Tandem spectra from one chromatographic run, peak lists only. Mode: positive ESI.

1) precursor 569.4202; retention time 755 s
mz,intensity
163.148,7
164.922,11
187.148,3
201.164,3
253.225,4
261.221,4
291.192,6
302.224,7
330.257,4
511.293,4
527.267,8
548.556,5
551.494,4
566.442,5
566.606,4
567.427,9
567.507,6
569.419,100

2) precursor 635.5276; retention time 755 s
mz,intensity
187.148,22
279.234,21
296.218,14
421.360,19
525.417,15
525.469,53
526.461,14
541.455,14
543.487,46
544.485,32
599.502,26
615.515,17
617.514,36
618.512,16
632.500,67
633.440,38
633.507,100
635.518,88

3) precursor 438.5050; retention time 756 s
mz,intensity
151.148,4
181.102,3
187.152,5
190.093,2
203.021,4
213.118,3
233.024,3
236.922,2
256.991,5
261.124,5
263.238,4
270.981,2
320.990,2
333.937,2
343.786,2
348.196,3
382.186,2
438.506,100

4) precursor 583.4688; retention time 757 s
mz,intensity
164.923,10
189.093,7
229.194,4
262.250,13
275.166,7
276.173,6
277.141,6
289.229,4
300.292,6
445.366,6
447.377,5
475.445,4
566.487,6
569.490,7
580.457,6
581.419,52
581.896,10
583.471,100

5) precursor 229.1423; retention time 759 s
mz,intensity
82.943,6
84.045,6
129.107,6
150.114,6
155.058,6
161.017,5
184.892,5
186.987,11
188.970,5
189.116,10
191.999,3
211.120,6
227.124,6
229.144,100

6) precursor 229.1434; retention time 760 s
mz,intensity
118.961,4
119.976,4
156.008,2
184.891,9
186.982,3
187.084,4
187.125,2
189.117,4
190.894,5
229.144,100

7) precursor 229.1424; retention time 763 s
mz,intensity
90.974,7
101.070,5
119.978,6
145.955,7
149.077,5
150.063,9
159.024,5
163.965,7
181.976,6
186.979,5
190.097,6
212.123,7
226.847,4
229.143,100

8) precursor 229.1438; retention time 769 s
mz,intensity
118.967,7
142.994,6
159.171,11
173.068,5
184.897,6
190.071,8
212.121,6
229.141,100

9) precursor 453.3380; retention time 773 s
mz,intensity
137.967,4
187.037,87
188.047,5
205.044,4
263.090,4
280.868,5
299.265,3
388.771,3
409.081,4
430.101,4
434.387,4
448.814,3
450.299,3
451.405,6
453.333,100

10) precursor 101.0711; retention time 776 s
mz,intensity
100.076,39
100.112,4
100.966,4
101.071,100

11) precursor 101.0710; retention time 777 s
mz,intensity
100.076,11
100.110,2
100.931,4
101.071,100

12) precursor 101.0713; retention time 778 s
mz,intensity
100.074,37
100.507,4
101.071,100

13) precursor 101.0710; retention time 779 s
mz,intensity
98.005,5
101.071,100

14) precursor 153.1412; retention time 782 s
mz,intensity
109.083,11
153.139,100

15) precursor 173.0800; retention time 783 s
mz,intensity
130.062,15
131.061,6
173.083,100

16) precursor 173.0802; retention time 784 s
mz,intensity
75.028,14
130.062,26
133.932,9
157.079,7
173.081,100

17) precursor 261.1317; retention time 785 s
mz,intensity
196.013,8
230.871,4
233.909,8
243.882,9
261.131,100

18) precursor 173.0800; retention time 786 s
mz,intensity
128.994,14
130.063,15
131.065,5
173.080,100

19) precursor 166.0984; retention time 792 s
mz,intensity
83.058,13
106.905,6
120.080,23
124.086,16
166.096,100

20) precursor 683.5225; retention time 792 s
mz,intensity
101.075,3
135.106,3
208.188,4
265.848,4
277.181,4
332.226,3
401.220,4
443.351,3
470.327,4
607.444,4
667.540,4
679.490,5
680.481,10
680.539,9
681.383,4
681.440,10
681.517,51
683.519,100

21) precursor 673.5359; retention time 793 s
mz,intensity
132.106,8
142.945,5
161.132,5
301.127,5
305.222,4
355.263,8
498.405,5
545.421,6
582.489,4
587.681,4
635.489,10
669.492,4
670.417,4
670.512,23
670.806,4
671.376,10
671.521,100
673.537,97

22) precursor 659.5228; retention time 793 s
mz,intensity
123.118,2
177.166,2
183.137,3
195.096,3
307.264,3
324.132,2
489.459,3
516.443,3
520.416,2
604.195,2
639.529,2
640.521,2
656.465,4
656.532,17
657.513,36
657.537,40
657.624,3
659.523,100

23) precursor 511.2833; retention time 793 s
mz,intensity
117.958,12
142.940,100
161.133,23
189.102,9
197.188,8
217.090,12
252.258,12
282.291,10
286.257,7
340.294,9
463.448,10
492.474,10
508.467,10
508.542,31
508.590,11
509.395,11
509.545,20
511.278,22

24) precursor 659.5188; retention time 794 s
mz,intensity
162.135,4
303.231,4
305.331,4
308.258,4
313.257,4
355.285,5
495.451,5
560.451,4
569.491,5
616.473,5
619.417,6
656.360,4
656.525,39
657.366,5
657.442,11
657.512,53
657.535,62
659.527,100

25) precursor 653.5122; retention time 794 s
mz,intensity
140.999,4
153.127,4
229.823,4
260.882,3
261.270,4
275.154,4
295.279,3
308.248,3
344.064,5
346.249,10
360.137,4
543.506,3
583.453,4
637.574,5
649.478,3
650.478,9
651.494,49
653.509,100

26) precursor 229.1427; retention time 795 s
mz,intensity
107.059,7
119.975,13
149.073,13
163.968,5
186.978,8
189.115,15
190.145,14
212.117,5
229.140,100

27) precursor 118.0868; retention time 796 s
mz,intensity
116.973,14
117.960,9
117.974,14
118.087,100

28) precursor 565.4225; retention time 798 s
mz,intensity
97.099,3
173.095,16
191.104,4
252.273,7
258.160,13
259.164,6
264.270,68
265.270,16
282.279,8
330.253,19
405.370,6
526.498,4
527.490,3
544.508,67
545.510,33
546.513,6
547.505,4
565.421,100

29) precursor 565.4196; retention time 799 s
mz,intensity
173.095,11
191.104,2
252.269,3
258.161,15
259.163,3
262.256,2
264.269,28
265.270,6
282.279,4
330.252,19
331.258,4
405.375,5
526.490,2
544.508,31
545.511,18
546.522,2
547.507,2
565.422,100

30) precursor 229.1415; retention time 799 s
mz,intensity
107.059,9
119.976,12
148.087,11
161.022,5
163.964,10
168.173,9
170.107,12
186.980,11
188.939,10
190.117,8
229.143,100

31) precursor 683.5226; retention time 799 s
mz,intensity
118.073,2
118.089,3
135.045,2
270.170,2
270.220,2
310.269,2
316.287,2
317.302,2
397.374,2
403.278,2
520.982,2
541.521,2
679.533,2
680.499,3
680.533,3
681.507,8
681.784,2
683.522,100

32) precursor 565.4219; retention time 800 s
mz,intensity
173.095,8
191.105,3
252.271,2
258.159,14
259.168,2
264.271,17
265.273,3
282.278,5
330.252,15
331.257,5
405.373,4
526.495,3
527.496,2
544.507,17
545.509,8
562.479,2
563.403,2
565.420,100

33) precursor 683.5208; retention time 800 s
mz,intensity
102.076,2
111.117,1
133.105,1
151.077,1
169.093,1
186.997,1
238.193,1
263.162,2
469.315,1
492.220,2
502.477,2
546.406,1
580.516,1
651.483,2
680.453,2
680.534,3
681.507,9
683.517,100

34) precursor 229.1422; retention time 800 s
mz,intensity
120.971,15
121.062,11
127.089,9
148.085,8
149.068,11
176.115,12
184.891,10
185.114,9
229.142,100

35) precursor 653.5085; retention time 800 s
mz,intensity
209.134,4
221.192,5
240.941,3
249.183,4
292.304,3
346.242,9
347.251,6
348.267,10
358.284,3
584.451,4
584.500,11
585.505,3
619.516,4
639.550,5
650.475,10
651.406,4
651.496,34
653.506,100

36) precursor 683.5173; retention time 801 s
mz,intensity
262.827,2
263.164,3
263.247,2
265.819,2
307.156,2
307.262,3
307.311,2
308.285,2
324.210,2
328.277,2
355.259,2
445.363,3
573.520,2
651.484,2
681.429,5
681.495,9
681.575,6
683.519,100

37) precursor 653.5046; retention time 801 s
mz,intensity
90.051,4
145.052,3
213.166,4
223.027,4
259.195,4
330.253,4
344.232,7
346.249,10
347.245,5
348.271,4
349.266,3
398.356,3
584.503,3
587.449,8
612.509,3
650.547,4
651.498,26
653.512,100

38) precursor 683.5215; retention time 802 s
mz,intensity
124.069,2
160.122,2
169.048,2
205.153,2
223.133,2
282.691,2
329.245,2
355.265,2
445.361,2
486.344,2
571.492,2
592.479,2
627.454,2
680.455,3
680.517,2
681.506,4
681.545,4
683.521,100

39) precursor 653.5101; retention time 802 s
mz,intensity
176.116,3
180.116,5
209.082,2
223.050,3
234.161,2
259.202,3
264.175,2
275.167,3
346.246,7
347.259,3
584.502,5
612.976,3
650.481,4
650.536,3
651.016,3
651.498,26
651.590,3
653.511,100

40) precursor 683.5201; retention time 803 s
mz,intensity
76.074,1
117.090,1
123.090,1
163.114,1
217.197,1
223.128,1
325.184,1
327.233,1
445.339,1
503.496,1
646.346,1
653.424,1
680.433,1
680.473,2
680.529,4
681.497,8
681.547,6
683.520,100

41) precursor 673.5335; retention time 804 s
mz,intensity
95.086,4
132.099,5
244.221,5
440.353,3
475.387,4
604.529,18
605.528,9
633.886,3
635.460,3
636.496,4
637.502,3
670.306,3
670.401,5
670.511,13
671.370,3
671.434,9
671.521,58
673.536,100

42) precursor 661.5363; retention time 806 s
mz,intensity
111.116,4
306.268,4
344.329,4
446.475,4
491.475,4
519.388,7
524.446,4
569.482,4
571.518,6
587.445,5
604.535,6
619.426,4
658.502,11
658.557,12
659.415,7
659.523,57
659.549,51
661.533,100

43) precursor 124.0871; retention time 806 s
mz,intensity
123.058,3
123.092,13
124.002,1
124.039,16
124.087,100

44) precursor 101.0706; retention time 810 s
mz,intensity
98.007,7
101.071,100

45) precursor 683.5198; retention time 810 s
mz,intensity
107.072,4
149.134,4
223.134,5
263.166,9
375.257,3
445.351,5
446.369,4
483.369,3
537.390,4
649.464,4
664.613,3
679.496,3
679.598,3
680.452,8
680.534,7
681.406,3
681.500,15
683.518,100

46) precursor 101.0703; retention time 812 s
mz,intensity
100.076,12
101.070,100
101.105,7

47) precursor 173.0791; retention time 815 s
mz,intensity
95.087,10
133.922,8
173.079,100

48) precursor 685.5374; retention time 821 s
mz,intensity
101.070,3
133.107,1
241.111,2
254.138,2
263.159,2
264.274,3
276.164,2
321.218,2
546.326,2
558.020,2
585.463,2
619.727,2
682.492,2
682.558,2
682.634,5
683.384,2
683.524,26
685.536,100

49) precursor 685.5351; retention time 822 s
mz,intensity
101.073,5
109.108,2
169.040,2
263.166,5
324.211,2
388.321,2
445.362,5
459.171,2
612.515,2
664.625,2
668.745,2
682.416,2
682.484,4
682.575,2
682.618,2
682.659,3
683.521,25
685.537,100

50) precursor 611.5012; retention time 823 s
mz,intensity
101.073,2
217.083,1
263.160,5
264.172,1
315.241,1
351.234,1
429.371,2
471.380,2
591.515,2
608.083,2
608.327,1
608.422,21
608.497,3
609.366,2
609.420,7
609.485,25
609.560,1
611.501,100

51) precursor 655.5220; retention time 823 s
mz,intensity
273.186,3
289.179,3
330.251,11
346.249,11
348.265,6
652.495,8
653.511,98
655.524,100

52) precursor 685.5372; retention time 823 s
mz,intensity
101.070,7
263.166,3
264.159,2
300.297,2
309.160,1
445.369,2
445.394,3
524.327,1
610.483,2
631.470,2
664.625,2
682.176,2
682.467,3
682.529,3
682.622,1
683.521,14
683.636,3
685.538,100

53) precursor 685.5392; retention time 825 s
mz,intensity
101.071,5
203.105,2
241.179,2
263.164,2
265.253,2
267.136,3
416.195,2
421.164,2
467.793,2
485.416,2
515.462,2
587.444,2
644.910,2
671.553,2
682.532,3
683.465,3
683.518,10
685.534,100

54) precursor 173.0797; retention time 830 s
mz,intensity
90.977,11
130.061,39
146.097,12
173.080,100

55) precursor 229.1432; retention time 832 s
mz,intensity
124.073,9
149.073,4
160.040,4
160.056,7
170.992,11
171.123,6
172.041,5
173.084,6
173.110,6
183.977,6
186.979,8
187.012,7
187.982,9
189.116,6
190.900,11
229.145,100

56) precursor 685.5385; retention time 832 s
mz,intensity
101.070,3
132.102,1
169.099,1
263.159,1
282.295,1
321.254,1
445.363,2
486.400,1
560.497,1
586.453,1
587.447,1
609.374,1
631.485,1
681.530,2
682.540,3
682.659,1
683.528,9
685.538,100

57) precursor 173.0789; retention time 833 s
mz,intensity
133.928,13
157.066,6
173.079,100

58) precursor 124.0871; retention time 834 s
mz,intensity
95.101,2
124.087,100

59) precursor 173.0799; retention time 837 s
mz,intensity
106.950,11
173.080,100

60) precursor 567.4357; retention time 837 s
mz,intensity
174.083,7
201.092,7
258.158,25
264.272,66
265.275,21
276.173,8
282.282,31
300.291,6
310.306,7
332.275,27
510.576,7
546.526,50
547.530,20
564.447,6
565.323,6
565.426,13
565.573,14
567.442,100

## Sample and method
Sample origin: Mus musculus
Mass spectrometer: maXis
Study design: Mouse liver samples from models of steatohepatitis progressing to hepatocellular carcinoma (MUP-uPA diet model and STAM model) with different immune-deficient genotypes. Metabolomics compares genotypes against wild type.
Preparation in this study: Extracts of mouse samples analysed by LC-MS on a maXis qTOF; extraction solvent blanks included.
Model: MUP-uPA
Genotype: Rag1 knockout
Study: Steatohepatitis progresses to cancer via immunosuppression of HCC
